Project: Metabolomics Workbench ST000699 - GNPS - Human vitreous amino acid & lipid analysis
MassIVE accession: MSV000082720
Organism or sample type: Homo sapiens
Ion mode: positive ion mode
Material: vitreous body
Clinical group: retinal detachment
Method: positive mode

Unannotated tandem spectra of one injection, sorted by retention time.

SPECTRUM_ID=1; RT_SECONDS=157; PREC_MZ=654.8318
pk 337.0235 72
pk 393.0869 69
pk 469.1159 49
pk 525.1792 218
pk 581.2417 734
pk 582.2455 57
pk 637.3027 999
pk 638.3098 168

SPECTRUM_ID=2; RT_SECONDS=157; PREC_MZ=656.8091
pk 525.1796 38
pk 526.1820 46
pk 527.1861 88
pk 581.2422 140
pk 582.2428 111
pk 583.2481 402
pk 637.3036 374
pk 639.3114 999
pk 654.3336 48
pk 656.8088 85

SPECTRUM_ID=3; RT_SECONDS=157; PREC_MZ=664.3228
pk 116.1078 17
pk 219.1729 121
pk 317.1388 219
pk 385.0810 69
pk 446.1576 482
pk 531.2758 86
pk 553.2551 25
pk 554.2448 62
pk 583.2516 21
pk 602.1187 52
pk 664.3242 999

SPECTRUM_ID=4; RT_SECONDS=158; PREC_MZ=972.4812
pk 581.2421 134
pk 637.3046 999
pk 654.3309 268
pk 972.4807 195

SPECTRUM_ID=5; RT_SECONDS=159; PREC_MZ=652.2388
pk 579.2246 113
pk 635.2887 999
pk 635.3134 252
pk 637.3027 47
pk 643.3296 321
pk 644.3088 48

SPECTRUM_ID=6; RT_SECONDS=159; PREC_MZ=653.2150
pk 123.0912 67
pk 581.2415 468
pk 636.2719 76
pk 636.2968 263
pk 637.3011 999
pk 637.3561 51

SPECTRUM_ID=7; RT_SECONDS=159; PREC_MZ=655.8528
pk 337.0221 37
pk 525.1798 44
pk 526.1833 124
pk 581.2430 92
pk 582.2466 523
pk 637.3043 51
pk 638.3091 999
pk 639.3130 70

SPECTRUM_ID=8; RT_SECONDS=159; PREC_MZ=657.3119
pk 525.1784 43
pk 526.1849 35
pk 527.1855 44
pk 528.1887 64
pk 581.2418 167
pk 582.2463 97
pk 583.2490 128
pk 584.2523 340
pk 637.3056 381
pk 638.3060 239
pk 639.3098 76
pk 640.3138 999
pk 654.3320 49

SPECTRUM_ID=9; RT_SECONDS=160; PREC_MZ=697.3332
pk 525.1802 70
pk 581.2426 362
pk 637.3059 999
pk 638.3146 61
pk 659.2863 32

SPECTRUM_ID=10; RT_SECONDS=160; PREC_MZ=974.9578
pk 581.2417 131
pk 637.3039 999
pk 638.3098 123
pk 639.3134 117
pk 640.3131 45
pk 654.3308 178
pk 659.2864 681
pk 966.4468 41
pk 974.9572 630

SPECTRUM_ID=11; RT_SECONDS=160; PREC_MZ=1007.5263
pk 88.1144 61
pk 369.2947 155
pk 370.2977 172
pk 371.3069 32
pk 581.2432 102
pk 637.3036 999
pk 637.3532 50
pk 654.3308 250
pk 659.2971 97
pk 724.4119 999
pk 945.5117 43
pk 947.5085 108
pk 990.6469 31

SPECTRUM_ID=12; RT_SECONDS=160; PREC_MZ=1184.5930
pk 397.2023 47
pk 531.2739 999
pk 548.3006 117
pk 637.3048 51
pk 1184.5983 454

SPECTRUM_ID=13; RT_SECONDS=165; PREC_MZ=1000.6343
pk 151.0975 373
pk 347.3150 626
pk 364.2718 34
pk 364.3424 999
pk 531.2712 37
pk 637.3218 72
pk 638.3126 47
pk 1000.6456 391

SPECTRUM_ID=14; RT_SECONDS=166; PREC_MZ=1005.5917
pk 369.2967 999
pk 735.2772 87
pk 945.4836 71
pk 945.5137 144
pk 963.5125 100
pk 1005.5851 281

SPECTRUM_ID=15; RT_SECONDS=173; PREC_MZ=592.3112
pk 321.0284 91
pk 377.0904 527
pk 433.1526 999
pk 575.2925 121

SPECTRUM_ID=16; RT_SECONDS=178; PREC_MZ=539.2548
pk 107.0487 79
pk 117.0708 23
pk 117.0815 11
pk 129.0687 16
pk 131.0881 36
pk 141.0713 31
pk 144.0606 37
pk 145.0636 17
pk 147.0875 25
pk 159.0806 320
pk 175.0139 67
pk 231.0770 60
pk 416.9225 14
pk 476.9437 30
pk 483.1461 23
pk 483.1884 146
pk 539.2524 999

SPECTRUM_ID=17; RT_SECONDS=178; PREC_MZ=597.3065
pk 59.0634 164
pk 414.8603 8
pk 455.1337 249
pk 455.4276 26
pk 461.2440 26
pk 473.1436 84
pk 496.1909 27
pk 537.2707 9
pk 597.3113 999

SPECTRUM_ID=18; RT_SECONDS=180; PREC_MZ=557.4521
pk 59.0637 58
pk 107.0478 31
pk 131.0850 33
pk 159.0789 108
pk 160.0823 68
pk 231.0753 40
pk 283.0544 40
pk 355.0705 39
pk 356.0779 169
pk 357.0654 199
pk 358.0695 125
pk 372.1096 94
pk 373.0992 53
pk 374.1039 194
pk 483.2018 39
pk 484.1888 80
pk 539.2631 111
pk 540.1581 32
pk 540.2599 999
pk 540.4141 32

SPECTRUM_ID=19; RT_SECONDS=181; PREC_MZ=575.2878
pk 271.2082 58
pk 279.1178 110
pk 321.0282 69
pk 335.1762 143
pk 377.0915 190
pk 433.1550 999
pk 575.2928 159

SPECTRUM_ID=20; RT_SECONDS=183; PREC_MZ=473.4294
pk 59.0641 133
pk 88.1126 999
pk 473.4316 607

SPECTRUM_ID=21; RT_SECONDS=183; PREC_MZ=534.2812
pk 111.0441 36
pk 119.0864 221
pk 120.0879 142
pk 121.0941 56
pk 133.0652 104
pk 160.1142 11
pk 238.1619 13
pk 377.0944 100
pk 398.1972 17
pk 399.2103 85
pk 400.2120 34
pk 413.1804 17
pk 433.1521 89
pk 439.1197 81
pk 534.2841 999

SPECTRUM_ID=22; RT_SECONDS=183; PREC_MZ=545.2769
pk 165.0303 65
pk 183.0416 233
pk 229.0025 453
pk 355.2828 147
pk 356.2857 80
pk 361.0939 56
pk 379.1074 113
pk 383.3135 71
pk 384.3197 99
pk 435.1702 999
pk 545.2805 319

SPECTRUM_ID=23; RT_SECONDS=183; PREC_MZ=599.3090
pk 69.0472 375
pk 119.0865 174
pk 133.0625 55
pk 397.2001 239
pk 477.1497 35
pk 531.2700 999
pk 531.2905 184
pk 536.9012 37
pk 538.9470 111
pk 599.3061 645

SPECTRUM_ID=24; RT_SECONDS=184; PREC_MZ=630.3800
pk 91.0583 17
pk 100.1126 210
pk 119.0835 120
pk 133.0657 48
pk 263.1245 120
pk 397.1955 45
pk 439.3721 49
pk 531.2748 411
pk 531.3053 68
pk 630.3812 999

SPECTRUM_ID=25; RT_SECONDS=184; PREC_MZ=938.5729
pk 119.0822 32
pk 119.0885 36
pk 221.1785 65
pk 235.1506 34
pk 250.1730 35
pk 250.1881 116
pk 263.1225 59
pk 362.2977 42
pk 391.2922 72
pk 406.2969 59
pk 408.3115 271
pk 411.1718 44
pk 531.2270 34
pk 531.2742 999
pk 531.3076 51
pk 548.3073 86
pk 553.2591 367
pk 938.5590 434

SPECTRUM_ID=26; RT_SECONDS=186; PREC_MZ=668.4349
pk 59.0623 141
pk 88.1097 9
pk 128.9546 5
pk 246.1560 7
pk 531.2729 14
pk 606.1553 11
pk 608.2437 8
pk 608.3325 11
pk 637.0975 12
pk 637.3380 39
pk 651.3057 73
pk 651.3284 16
pk 668.4360 999

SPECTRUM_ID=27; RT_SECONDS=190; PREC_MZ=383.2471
pk 309.2141 31
pk 323.2242 999
pk 341.2357 255
pk 383.2476 168

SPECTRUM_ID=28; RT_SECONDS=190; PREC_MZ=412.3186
pk 88.1168 53
pk 267.1842 92
pk 275.2623 512
pk 330.2484 154
pk 351.3019 424
pk 352.3134 999
pk 395.2956 413
pk 412.3134 345

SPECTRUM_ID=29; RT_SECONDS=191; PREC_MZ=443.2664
pk 309.2100 381
pk 323.2251 999
pk 327.2189 118
pk 341.2354 282
pk 383.2458 261
pk 401.2585 53
pk 443.2666 336

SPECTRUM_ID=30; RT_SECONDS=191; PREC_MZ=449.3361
pk 59.0625 175
pk 104.9929 104
pk 307.2517 66
pk 315.2261 96
pk 363.2160 30
pk 367.2810 999
pk 389.2587 333
pk 407.2573 45
pk 449.3336 143

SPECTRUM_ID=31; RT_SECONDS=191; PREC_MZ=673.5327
pk 329.2420 999
pk 367.2809 153
pk 389.2641 54
pk 613.5056 54
pk 673.5305 563

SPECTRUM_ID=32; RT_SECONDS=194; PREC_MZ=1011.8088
pk 309.2102 31
pk 653.4996 29
pk 667.5176 970
pk 685.5308 30
pk 727.5396 119
pk 951.7842 73
pk 1011.8074 999

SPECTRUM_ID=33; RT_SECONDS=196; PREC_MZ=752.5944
pk 149.0223 52
pk 220.1673 62
pk 221.1746 339
pk 249.1676 31
pk 250.1768 321
pk 266.1713 120
pk 362.3033 130
pk 367.2822 61
pk 391.2845 325
pk 408.3083 999
pk 632.4995 35
pk 690.5029 170
pk 692.4991 41
pk 752.6017 138

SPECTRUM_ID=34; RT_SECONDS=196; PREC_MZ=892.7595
pk 323.2266 483
pk 324.2288 219
pk 341.2276 116
pk 342.2431 39
pk 367.2827 31
pk 397.1935 32
pk 531.2686 287
pk 548.2984 44
pk 602.3521 83
pk 602.3665 34
pk 607.4944 518
pk 608.5010 999
pk 625.4976 37
pk 626.5134 47
pk 772.4213 44
pk 788.5339 95
pk 806.4829 45
pk 832.4808 57
pk 832.5088 92
pk 832.5928 34
pk 892.7646 678

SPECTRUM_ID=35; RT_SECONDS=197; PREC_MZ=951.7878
pk 323.2243 64
pk 607.4957 195
pk 667.5178 999
pk 685.5198 37
pk 891.7639 141
pk 951.7856 317

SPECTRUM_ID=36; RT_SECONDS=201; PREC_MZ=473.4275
pk 59.0627 301
pk 88.0788 32
pk 88.1134 999
pk 413.2659 543
pk 413.2924 53
pk 414.2694 232
pk 414.2888 70
pk 473.4295 539

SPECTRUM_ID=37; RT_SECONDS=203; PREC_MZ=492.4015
pk 102.1287 999
pk 251.0461 110
pk 307.1089 165
pk 325.2168 42
pk 363.1734 406
pk 411.0981 37
pk 419.2326 288
pk 475.2962 482
pk 492.4067 310

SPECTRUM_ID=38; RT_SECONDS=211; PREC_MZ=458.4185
pk 88.1131 999
pk 324.2230 99
pk 398.2899 165
pk 458.4173 393

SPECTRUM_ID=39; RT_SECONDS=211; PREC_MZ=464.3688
pk 74.0970 999
pk 88.1162 459
pk 171.1286 213
pk 171.1409 173
pk 429.0875 225

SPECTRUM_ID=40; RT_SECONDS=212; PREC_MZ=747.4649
pk 163.1059 63
pk 177.0930 113
pk 219.1695 49
pk 276.1008 108
pk 382.1490 36
pk 400.1481 50
pk 413.2638 50
pk 438.2088 117
pk 456.2202 86
pk 506.1893 433
pk 562.2563 394
pk 600.2883 30
pk 600.3158 142
pk 618.3164 999
pk 618.4063 62
pk 674.3644 132
pk 674.3841 262
pk 730.4362 226
pk 730.4834 84
pk 747.4615 387

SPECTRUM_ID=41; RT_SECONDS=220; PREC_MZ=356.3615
pk 59.0634 999
pk 88.1135 39
pk 182.0151 32
pk 298.3130 183

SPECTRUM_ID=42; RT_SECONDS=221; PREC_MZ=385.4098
pk 88.0767 31
pk 88.1131 999
pk 173.0789 59
pk 324.9604 33
pk 324.9884 33
pk 368.3573 101
pk 385.4111 61

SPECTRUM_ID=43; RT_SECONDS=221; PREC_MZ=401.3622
pk 59.0626 62
pk 67.0592 80
pk 81.0707 44
pk 88.1116 32
pk 109.1020 980
pk 127.1113 168
pk 128.9583 43
pk 214.9517 33
pk 239.2422 70
pk 296.9541 130
pk 339.0287 42
pk 365.3383 314
pk 365.3555 134
pk 383.3489 999
pk 401.3662 106

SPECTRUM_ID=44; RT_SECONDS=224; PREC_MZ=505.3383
pk 59.0635 242
pk 115.0888 26
pk 133.0625 16
pk 133.0824 12
pk 296.9964 62
pk 327.2477 11
pk 338.2131 44
pk 344.2511 79
pk 378.9698 24
pk 496.8747 54
pk 505.3391 999

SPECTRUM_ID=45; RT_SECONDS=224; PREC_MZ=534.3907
pk 87.0661 41
pk 88.1124 815
pk 363.9190 42
pk 383.0746 85
pk 397.0432 760
pk 411.0943 133
pk 415.3058 133
pk 429.9648 90
pk 439.1251 624
pk 493.3308 48
pk 517.2258 198
pk 517.4265 149
pk 534.3906 999

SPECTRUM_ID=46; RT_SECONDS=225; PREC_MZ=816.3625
pk 133.0653 115
pk 515.1971 74
pk 665.2617 999
pk 781.3226 268
pk 799.3304 356
pk 816.3613 621

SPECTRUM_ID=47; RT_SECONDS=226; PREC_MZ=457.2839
pk 173.0410 36
pk 173.0492 63
pk 180.9807 37
pk 289.0993 127
pk 323.2288 318
pk 337.2462 262
pk 341.2309 226
pk 345.1519 274
pk 345.1763 51
pk 355.2522 231
pk 397.2914 298
pk 401.2199 809
pk 415.3018 55
pk 457.2894 999

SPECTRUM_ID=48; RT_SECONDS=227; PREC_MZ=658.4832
pk 133.0634 24
pk 177.0907 280
pk 221.1202 11
pk 459.2573 61
pk 658.4845 999

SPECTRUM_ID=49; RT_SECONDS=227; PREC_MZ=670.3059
pk 597.2227 228
pk 653.2778 999
pk 653.3605 90
pk 670.3099 112

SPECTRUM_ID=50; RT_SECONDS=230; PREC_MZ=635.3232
pk 173.1577 33
pk 233.1745 65
pk 245.1032 22
pk 466.9908 93
pk 468.9631 93
pk 523.1863 98
pk 579.2575 138
pk 579.2827 69
pk 627.0001 36
pk 635.3214 999

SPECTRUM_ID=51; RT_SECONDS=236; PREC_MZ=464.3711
pk 74.0981 820
pk 88.1123 66
pk 149.0204 30
pk 165.0386 52
pk 171.1392 216
pk 181.0571 43
pk 256.9596 45
pk 298.9395 63
pk 343.0156 97
pk 423.3270 75
pk 429.0919 100
pk 431.0626 33
pk 431.0956 50
pk 431.1176 25
pk 447.0964 51
pk 447.1079 77
pk 447.1310 51
pk 447.2433 43
pk 447.3257 51
pk 447.3633 43
pk 464.3672 999

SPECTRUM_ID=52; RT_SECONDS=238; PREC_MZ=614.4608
pk 88.1135 24
pk 133.0650 31
pk 177.0908 375
pk 415.2314 100
pk 425.3567 15
pk 489.0554 33
pk 597.4689 18
pk 612.4915 15
pk 614.4645 999

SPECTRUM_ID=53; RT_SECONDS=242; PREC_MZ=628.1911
pk 149.0471 54
pk 223.0627 197
pk 225.0471 57
pk 266.9978 143
pk 281.0501 169
pk 297.0834 92
pk 341.0200 176
pk 355.0700 826
pk 371.1003 999
pk 389.1121 56
pk 429.0884 150
pk 445.1193 270
pk 593.1553 114
pk 611.1647 85
pk 628.1926 564

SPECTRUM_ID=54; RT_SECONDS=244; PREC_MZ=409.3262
pk 71.0872 31
pk 149.0233 999
pk 150.0263 484
pk 167.0337 150
pk 168.0376 75
pk 279.1604 40
pk 280.1626 82
pk 392.2868 563
pk 409.3284 191

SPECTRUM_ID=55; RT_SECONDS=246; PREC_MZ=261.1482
pk 98.9756 999
pk 99.9797 291
pk 99.9936 66
pk 100.9770 45
pk 116.9865 152
pk 140.0018 204
pk 141.0061 184
pk 142.0342 69
pk 158.0146 66
pk 158.9958 296
pk 159.0334 125
pk 159.0406 48
pk 160.0013 237
pk 160.0385 235
pk 177.0077 55
pk 178.0127 98
pk 178.0457 75
pk 201.0247 152
pk 201.0490 79
pk 201.0942 63
pk 220.0603 95
pk 226.1451 58

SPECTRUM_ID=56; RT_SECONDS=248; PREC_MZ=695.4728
pk 219.1725 460
pk 242.1085 37
pk 269.0882 93
pk 353.1904 37
pk 391.2919 39
pk 408.2562 40
pk 413.2554 32
pk 413.2648 36
pk 489.1848 73
pk 522.3835 36
pk 580.5367 999
pk 635.1801 40
pk 678.4354 145
pk 678.4744 31
pk 695.4692 189

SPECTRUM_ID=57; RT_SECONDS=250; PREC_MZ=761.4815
pk 179.1065 41
pk 219.1746 870
pk 688.3952 36
pk 744.4571 103
pk 761.4841 999

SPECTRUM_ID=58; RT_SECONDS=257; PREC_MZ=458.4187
pk 59.0607 32
pk 88.1130 999
pk 173.0386 67
pk 177.0904 31
pk 180.9780 56
pk 286.1721 47
pk 297.2066 88
pk 303.1806 32
pk 315.1790 115
pk 327.2540 42
pk 357.2743 223
pk 398.2951 336
pk 416.3126 160
pk 441.2695 39
pk 441.2826 39
pk 458.4190 242

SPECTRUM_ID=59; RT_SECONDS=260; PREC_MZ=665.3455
pk 115.0866 13
pk 119.0849 196
pk 133.0632 150
pk 133.0943 19
pk 235.1425 19
pk 235.1556 40
pk 237.1619 292
pk 251.1457 75
pk 279.1189 117
pk 307.1198 75
pk 338.9559 31
pk 411.1760 110
pk 429.1869 89
pk 432.8745 26
pk 441.1799 79
pk 490.9952 74
pk 498.9108 28
pk 545.2599 88
pk 605.1291 21
pk 621.2189 21
pk 656.4813 43
pk 665.3507 999

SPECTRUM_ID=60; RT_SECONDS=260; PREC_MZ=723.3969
pk 59.0527 12
pk 59.0622 57
pk 59.0736 16
pk 115.1151 9
pk 173.1537 21
pk 175.1338 12
pk 219.1727 12
pk 231.1863 21
pk 233.1732 19
pk 241.1947 6
pk 291.2263 7
pk 292.2328 9
pk 357.2767 10
pk 413.2632 33
pk 463.3544 12
pk 641.2831 10
pk 661.2433 10
pk 663.2464 31
pk 665.3536 14
pk 682.2171 25
pk 714.5320 43
pk 723.4001 999

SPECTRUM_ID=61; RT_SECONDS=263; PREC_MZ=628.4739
pk 119.0869 28
pk 133.0632 27
pk 177.0905 246
pk 223.0641 28
pk 281.0523 20
pk 281.1382 19
pk 297.0830 14
pk 299.0591 14
pk 327.2502 14
pk 355.0690 64
pk 355.2825 44
pk 371.0990 108
pk 415.2395 46
pk 429.0858 37
pk 439.3757 68
pk 445.1117 31
pk 467.4061 49
pk 593.1458 43
pk 611.4246 175
pk 611.4689 28
pk 611.4875 19
pk 628.4829 999

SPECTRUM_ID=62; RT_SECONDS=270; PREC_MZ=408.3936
pk 71.0871 31
pk 113.1326 32
pk 149.0232 999
pk 167.0334 156
pk 279.1587 90
pk 391.2847 423

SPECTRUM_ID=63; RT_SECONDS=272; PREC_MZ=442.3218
pk 88.1194 92
pk 104.9909 159
pk 360.3217 999
pk 442.3202 645
